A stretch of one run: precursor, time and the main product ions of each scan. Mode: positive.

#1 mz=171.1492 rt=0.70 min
72.0451(865), 83.0861(204), 89.0714(1000), 134.8359(40), 171.1492(865)

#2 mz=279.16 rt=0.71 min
57.0706(41), 71.0860(32), 149.0234(1000), 150.0269(71), 201.0470(34), 219.0568(80)

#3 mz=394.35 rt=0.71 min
57.0705(52), 149.0236(122), 150.0266(67), 318.7260(61), 394.3461(1000)

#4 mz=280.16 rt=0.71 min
57.0706(33), 65.9225(26), 65.9260(50), 71.0862(34), 149.0235(1000), 150.0268(189), 219.0578(50)

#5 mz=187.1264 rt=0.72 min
67.9578(39), 83.0861(180), 88.0220(1000), 112.0082(39), 187.1262(173)

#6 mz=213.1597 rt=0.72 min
83.0859(42), 88.0762(1000), 89.0797(29), 185.1111(28), 213.1601(148)

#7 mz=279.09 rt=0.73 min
57.0705(89), 58.0107(23), 71.0860(38), 149.0233(1000), 150.0271(103), 193.1853(23), 201.0464(30), 210.8463(21), 219.0573(113), 279.0933(567)

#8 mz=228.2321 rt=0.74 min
53.0687(43), 57.0704(57), 65.0398(130), 65.0434(143), 69.0707(50), 76.0300(41), 88.0762(96), 228.2324(1000)

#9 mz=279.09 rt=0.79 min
57.0705(89), 71.0861(75), 149.0233(1000), 150.0270(83), 219.0567(103), 279.0929(433)

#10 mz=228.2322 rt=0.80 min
57.0704(47), 65.0403(125), 65.0438(177), 138.0475(41), 228.2325(1000)

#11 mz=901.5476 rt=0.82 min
69.0705(46), 473.1925(41), 499.2125(257), 500.2227(57), 501.2350(39), 517.2230(232), 518.2269(69), 527.2074(57), 529.2233(230), 530.2269(70), 535.2344(53), 545.2180(1000), 546.2210(274), 555.2014(78), 563.2274(50), 573.2128(263), 574.2160(72), 605.2385(131)

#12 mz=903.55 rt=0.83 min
485.2353(84), 499.2124(163), 500.2166(276), 501.2274(100), 517.2225(152), 518.2260(243), 519.2311(91), 529.2224(153), 530.2267(246), 531.2369(293), 545.2178(598), 546.2211(1000), 547.2233(355), 559.2333(94), 573.2117(135), 574.2160(287), 575.2164(108), 606.2411(131)

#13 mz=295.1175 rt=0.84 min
109.0652(374), 137.0597(425), 149.0961(1000), 157.1012(152), 159.0805(244), 159.1169(137), 161.0959(169), 162.1041(140), 175.1117(239), 177.0909(279), 185.0961(210), 187.0754(298), 191.1067(205), 201.0911(233), 203.1066(339), 207.1015(153), 231.1014(168), 295.1176(995)

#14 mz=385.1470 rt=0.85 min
63.9821(7), 64.0963(123), 76.0801(8), 150.9517(13), 175.9259(8), 385.1466(1000)

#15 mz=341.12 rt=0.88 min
61.0112(75), 65.9123(65), 79.0218(92), 134.9560(105), 150.9511(224), 168.9614(33), 178.9459(73), 196.9563(60), 205.0470(1000), 206.0506(104), 208.8834(112), 218.8678(37), 224.8961(139), 226.8939(144), 266.0753(339), 267.0814(36), 268.8866(29), 341.1203(545)

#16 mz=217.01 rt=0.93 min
61.0113(103), 139.0003(76), 157.0109(1000), 158.0143(21), 199.0039(25)

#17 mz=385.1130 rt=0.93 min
105.0700(88), 123.0439(40), 133.0648(251), 161.0596(1000), 162.0634(71), 167.0703(171), 173.0602(24), 193.0857(203), 205.0859(53), 207.0659(74), 219.0650(21), 231.0650(22), 233.0441(24), 233.0807(36), 241.9877(55), 251.0913(108), 261.0755(64), 283.9974(73)

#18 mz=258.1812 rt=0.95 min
69.0704(23), 71.0861(21), 72.0814(33), 96.0812(134), 100.0760(64), 111.0444(50), 114.0916(1000), 115.0949(117), 128.0707(114), 131.1179(69), 178.1227(28), 206.1175(79), 207.1209(22), 213.1595(28), 224.1279(75), 225.1315(20), 241.1546(38)

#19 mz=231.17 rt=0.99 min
55.0549(50), 83.0496(24), 85.9801(119), 96.0811(24), 101.0600(43), 114.0915(1000), 115.0949(58), 131.1179(198), 213.1595(120), 214.1433(59)

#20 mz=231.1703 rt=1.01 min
55.0549(56), 83.0496(26), 96.0812(24), 101.0600(40), 114.0915(1000), 115.0949(123), 131.1179(188), 132.1216(23), 213.1596(105), 214.1434(54), 214.1630(27)

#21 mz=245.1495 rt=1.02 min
69.0705(30), 71.0861(31), 72.0813(39), 87.0445(35), 96.0812(112), 97.0652(51), 100.0761(120), 114.0553(94), 114.0916(1000), 115.0391(34), 115.0949(55), 131.1179(40), 134.9200(31), 166.9952(37), 167.9537(112), 182.1176(63), 185.9644(147), 210.1124(114)

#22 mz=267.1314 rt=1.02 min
55.9349(24), 79.0181(20), 136.0155(24), 137.0220(32), 144.9471(64), 153.0998(1000), 154.1034(57), 181.9662(51), 195.9454(22), 225.9557(93), 239.9357(23), 243.9663(162), 267.1314(555)

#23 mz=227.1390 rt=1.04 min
69.0705(93), 71.0861(86), 72.0813(104), 86.0605(43), 96.0811(292), 97.0651(96), 98.0603(24), 114.0552(192), 114.0915(1000), 115.0948(46), 126.0550(56), 167.0033(20), 182.1174(89), 200.1281(43), 210.1122(81)

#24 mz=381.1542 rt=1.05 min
69.0705(385), 95.0496(194), 97.0652(424), 105.0702(203), 109.0651(220), 123.0442(183), 125.0599(175), 133.1012(1000), 135.0805(376), 138.0676(130), 141.0545(172), 149.0596(116), 159.0804(143), 163.0753(176), 175.0753(114), 193.0860(155), 207.1014(181), 239.0901(188)

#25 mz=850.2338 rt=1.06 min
149.0599(118), 163.0753(156), 173.0967(93), 215.1066(1000), 216.1102(111), 277.1432(216), 288.0453(99), 300.0446(188), 302.0591(99), 318.0548(114), 328.0392(193), 329.0473(177), 346.0496(434), 347.0560(259), 366.0386(208), 381.0615(101), 427.0673(137), 471.0936(194)

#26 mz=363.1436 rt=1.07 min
69.0705(175), 97.0652(179), 105.0702(282), 123.0442(196), 133.1012(1000), 138.0676(214), 141.0546(195), 143.0856(163), 145.1012(154), 147.0806(146), 149.0961(528), 159.0804(267), 161.0963(165), 175.0753(179), 187.0753(890), 187.1111(129), 239.0895(273), 334.1409(398)

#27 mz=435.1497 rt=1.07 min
61.0291(62), 69.0340(93), 85.0289(313), 87.0446(69), 97.0288(156), 127.0390(79), 137.0596(109), 141.0547(295), 153.0546(405), 165.0547(972), 177.0547(235), 179.0707(69), 183.0651(1000), 189.0547(81), 191.0703(99), 207.0655(221), 219.0652(384), 237.0759(137)

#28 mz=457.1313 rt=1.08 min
55.9350(6), 64.9450(5), 65.9215(7), 65.9252(12), 65.9289(7), 77.0326(5), 151.0392(11), 152.0548(6), 157.9662(8), 163.0365(31), 165.0547(8), 199.9765(7), 253.9870(14), 278.9936(7), 317.0836(143), 318.0836(8), 325.0895(14), 457.1313(1000)

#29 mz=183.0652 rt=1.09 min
68.9977(53), 81.0340(97), 83.0497(92), 85.0289(321), 95.0494(44), 105.0338(59), 107.0493(60), 109.0651(109), 113.9638(42), 123.0442(99), 137.0597(1000), 138.0629(62), 151.0388(143), 153.0545(63), 155.9745(88), 165.0546(998), 166.0578(77), 183.0651(892)

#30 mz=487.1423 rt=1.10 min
65.0287(52), 127.0367(25), 141.0540(27), 169.0472(17), 193.0474(14), 215.9713(34), 216.9799(13), 217.9878(32), 234.9906(14), 253.9867(108), 257.9821(44), 266.9940(47), 275.0740(32), 277.9865(35), 283.9984(14), 317.0845(173), 318.0034(26), 487.1419(1000)

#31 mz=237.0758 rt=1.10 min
55.0186(187), 81.0340(193), 98.9758(67), 121.0649(75), 141.0547(153), 149.0597(219), 163.0754(143), 165.0547(82), 177.0546(1000), 178.0582(107), 179.0701(104), 190.0623(113), 191.0702(257), 205.0496(140), 213.9223(72), 219.0651(291), 222.0519(86), 237.0748(69)

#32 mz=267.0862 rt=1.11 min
55.0186(218), 144.9474(105), 153.0999(96), 161.0597(187), 163.0388(177), 177.0546(468), 189.0544(397), 192.0413(95), 193.0493(151), 205.0496(151), 206.0571(223), 207.0650(1000), 208.0688(102), 216.0415(98), 220.0728(193), 221.0805(170), 234.0520(276), 249.0755(431)

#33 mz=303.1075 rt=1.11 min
62.0192(51), 123.0442(436), 135.0443(55), 139.0390(180), 141.0548(69), 147.0441(250), 151.0390(1000), 152.0427(65), 153.0546(164), 163.0388(182), 165.0547(166), 180.0420(54), 181.0494(122), 183.0651(325), 193.0495(85), 195.0651(88), 207.0652(140), 249.0747(56)

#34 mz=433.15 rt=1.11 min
65.9265(58), 65.9297(120), 65.9327(101), 98.9845(245), 175.0365(946), 413.0758(81), 433.1468(1000)

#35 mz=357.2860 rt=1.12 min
69.0705(25), 96.0812(153), 113.1076(51), 114.0916(951), 115.0949(41), 131.1179(332), 209.1649(234), 210.1684(27), 226.1913(73), 227.1752(1000), 228.1790(97), 244.2018(544), 245.2047(60), 322.2485(126), 339.2750(117), 340.2585(331), 341.2625(72), 357.2856(474)

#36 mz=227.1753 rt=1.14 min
69.0704(50), 79.0547(22), 96.0811(338), 97.0649(15), 97.0845(14), 113.1075(81), 114.0915(263), 115.0754(19), 115.0944(14), 139.0084(12), 150.9507(15), 167.0031(44), 183.0652(14), 203.9377(14), 209.0803(21), 209.1646(220), 210.1683(19), 227.1751(1000)

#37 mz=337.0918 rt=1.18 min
131.0492(423), 169.0645(213), 187.0389(730), 189.0544(229), 191.0701(1000), 197.0595(242), 204.0416(483), 215.0702(292), 217.0497(249), 218.0570(238), 219.0650(490), 229.0860(182), 231.0651(203), 245.0440(403), 260.0677(542), 262.0471(417), 275.0916(187), 277.0703(671)

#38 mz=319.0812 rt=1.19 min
131.0493(880), 159.0441(558), 169.0647(587), 171.0441(350), 185.0596(368), 187.0388(951), 187.0753(345), 191.0702(928), 201.0546(325), 213.0538(286), 215.0340(404), 215.0693(421), 218.0572(417), 219.0650(1000), 231.0652(468), 245.0442(345), 260.0677(689), 287.0549(1000)

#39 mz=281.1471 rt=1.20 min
64.8678(16), 153.0998(199), 154.1031(10), 281.1470(1000)

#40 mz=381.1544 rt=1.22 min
69.0705(591), 95.0496(611), 97.0652(767), 133.1013(950), 135.0807(646), 145.1012(602), 159.0804(730), 163.0753(773), 169.1012(602), 205.0497(1000), 213.0911(809), 227.1431(713), 233.0810(629), 237.1271(706), 253.1225(681), 255.1380(842), 273.1479(587), 299.1277(640)

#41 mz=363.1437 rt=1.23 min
133.1014(304), 137.0598(341), 147.0806(301), 149.0962(1000), 159.0804(531), 161.0960(393), 175.0756(393), 177.0909(259), 185.0961(386), 187.0753(826), 187.1115(260), 213.0912(566), 215.1063(305), 225.1274(257), 253.1221(418), 255.1377(383), 260.1403(396), 299.1282(314)

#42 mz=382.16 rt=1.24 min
69.0705(861), 95.0495(602), 97.0651(927), 109.0651(691), 123.0442(396), 135.0805(1000), 137.0598(423), 147.0803(392), 159.0805(450), 163.0753(538), 175.0755(420), 187.1118(396), 205.0494(478), 207.1012(417), 213.0913(429), 239.0881(402), 253.1227(406), 255.1381(438)

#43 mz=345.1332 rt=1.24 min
109.0652(310), 111.0443(234), 137.0596(1000), 159.0803(235), 185.0962(363), 187.0754(514), 189.0910(407), 197.0966(250), 213.0908(664), 215.1065(287), 225.1278(264), 237.1272(263), 239.1062(257), 245.0802(277), 253.1224(316), 255.1373(373), 281.1166(394), 299.1272(332)

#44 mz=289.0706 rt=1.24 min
64.9770(38), 79.0216(58), 93.0337(38), 111.0443(230), 123.0442(351), 127.0391(81), 135.0441(1000), 136.0472(73), 137.0232(39), 139.0390(396), 149.0233(201), 151.0390(279), 163.0387(68), 231.0650(174), 241.0505(48), 259.0601(84), 261.0753(34), 271.0591(44)

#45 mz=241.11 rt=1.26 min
84.9601(224), 114.0916(58), 151.0754(25), 154.0622(60), 162.9735(163), 164.0831(57), 166.0621(25), 177.0545(50), 179.0698(29), 180.0779(50), 180.9840(117), 181.0857(1000), 182.0892(100), 191.0701(27), 192.0779(442), 193.0815(56), 195.1014(59), 223.0962(55)

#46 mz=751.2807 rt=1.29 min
123.0442(402), 139.0390(1000), 140.0424(55), 147.0440(126), 151.0390(28), 165.0546(190), 169.0495(24), 207.0651(87), 291.0859(48)

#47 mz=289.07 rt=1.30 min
123.0445(1000), 124.0472(53), 135.0443(39), 139.0393(300), 145.0290(36), 151.0392(54), 159.0444(29), 161.0600(25), 163.0393(405), 164.0426(27), 187.0393(49), 197.0599(26), 205.0500(72), 243.0657(37), 245.0448(246), 246.0479(37), 271.0605(35), 289.0705(26)

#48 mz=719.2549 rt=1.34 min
123.0443(448), 139.0392(1000), 140.0424(44), 147.0444(150), 151.0394(28), 163.0392(33), 165.0550(166), 207.0657(84), 291.0856(50)

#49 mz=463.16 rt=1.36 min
205.0472(1000), 206.0507(73), 266.0759(163), 267.0812(26), 283.9799(57), 463.1574(102)

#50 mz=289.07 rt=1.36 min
63.9120(70), 123.0442(1000), 124.0465(47), 135.0445(30), 139.0390(338), 145.0282(38), 151.0390(62), 163.0389(359), 164.0423(26), 187.0388(56), 205.0492(65), 245.0442(76)

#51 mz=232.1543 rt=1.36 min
55.0550(47), 69.0705(32), 83.0496(22), 96.0812(47), 101.0601(52), 114.0916(1000), 115.0757(35), 115.0949(57), 132.1020(194), 214.1437(282), 215.1470(34)

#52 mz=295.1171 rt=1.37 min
109.0650(376), 121.0649(209), 137.0597(403), 149.0960(918), 157.1009(220), 159.0804(224), 175.0753(203), 175.1112(240), 177.0908(326), 185.0960(263), 187.0753(301), 191.1065(231), 201.0911(339), 203.1065(380), 213.0909(234), 231.1016(393), 234.9886(391), 295.1172(1000)

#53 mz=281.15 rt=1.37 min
55.0185(22), 63.9850(77), 63.9887(25), 69.0705(25), 79.0215(25), 81.0339(30), 206.0550(195), 221.0806(28), 235.1416(1000), 236.1250(24), 236.1448(97), 253.1521(77), 254.1358(164), 281.1470(601)

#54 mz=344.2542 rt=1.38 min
89.0602(23), 96.0812(59), 114.0916(1000), 115.0950(51), 131.1179(188), 214.1436(31), 227.1752(340), 228.1591(127), 228.1790(30), 237.9557(28), 244.2018(129), 314.9947(35), 326.2435(149), 327.2255(116), 328.2306(22)

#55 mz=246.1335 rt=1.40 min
69.0705(47), 86.0605(42), 87.0446(42), 96.0812(308), 97.0652(89), 114.0552(267), 114.0916(1000), 115.0949(63), 126.0550(62), 167.9537(112), 168.9170(105), 182.1174(143), 185.9643(144), 186.9276(173), 200.1281(189), 210.1124(154), 228.1233(46), 237.9565(41)

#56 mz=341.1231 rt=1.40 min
137.0597(271), 139.0390(911), 139.0753(566), 173.0961(283), 175.0753(317), 179.1065(888), 181.1223(397), 189.0909(638), 191.1065(359), 201.0909(332), 203.1068(306), 207.1015(476), 217.0857(1000), 219.1014(325), 221.1168(258), 231.1015(415), 233.1171(432), 341.1230(281)

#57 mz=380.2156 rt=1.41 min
266.1837(1000), 267.1869(105), 380.2153(328)

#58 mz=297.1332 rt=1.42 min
131.0856(92), 143.0856(70), 145.1012(532), 159.1167(143), 171.1168(308), 173.0961(334), 175.0753(340), 187.1117(892), 188.1151(108), 191.1066(87), 197.0962(54), 205.1222(102), 215.1066(703), 216.1100(90), 217.1223(79), 233.1171(1000), 234.1206(144), 261.1119(89)

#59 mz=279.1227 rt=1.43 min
131.0856(104), 143.0853(68), 145.1011(614), 149.0233(159), 159.1168(359), 169.1012(67), 171.1168(129), 173.0961(349), 175.0753(365), 187.1117(1000), 188.1149(115), 191.1064(75), 205.1221(68), 215.1066(456), 216.1098(66), 233.1171(563), 234.1204(73), 279.1223(172)

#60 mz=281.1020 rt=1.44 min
55.0186(129), 81.0340(1000), 176.0832(129), 178.0622(146), 181.0858(124), 191.0703(304), 192.0779(171), 195.1016(122), 204.0781(340), 206.0575(144), 209.0809(108), 219.0653(189), 220.0728(253), 221.0806(651), 234.0885(219), 235.0961(219), 248.0676(100), 263.0915(289)

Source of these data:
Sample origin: Euphorbiaceae
Mass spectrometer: Q-Exactive Plus
Preparation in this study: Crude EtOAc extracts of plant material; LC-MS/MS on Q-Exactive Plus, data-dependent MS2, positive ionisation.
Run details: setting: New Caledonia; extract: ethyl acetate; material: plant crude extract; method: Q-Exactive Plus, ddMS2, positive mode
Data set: New Caledonian Euphorbiaceae part2
Accession: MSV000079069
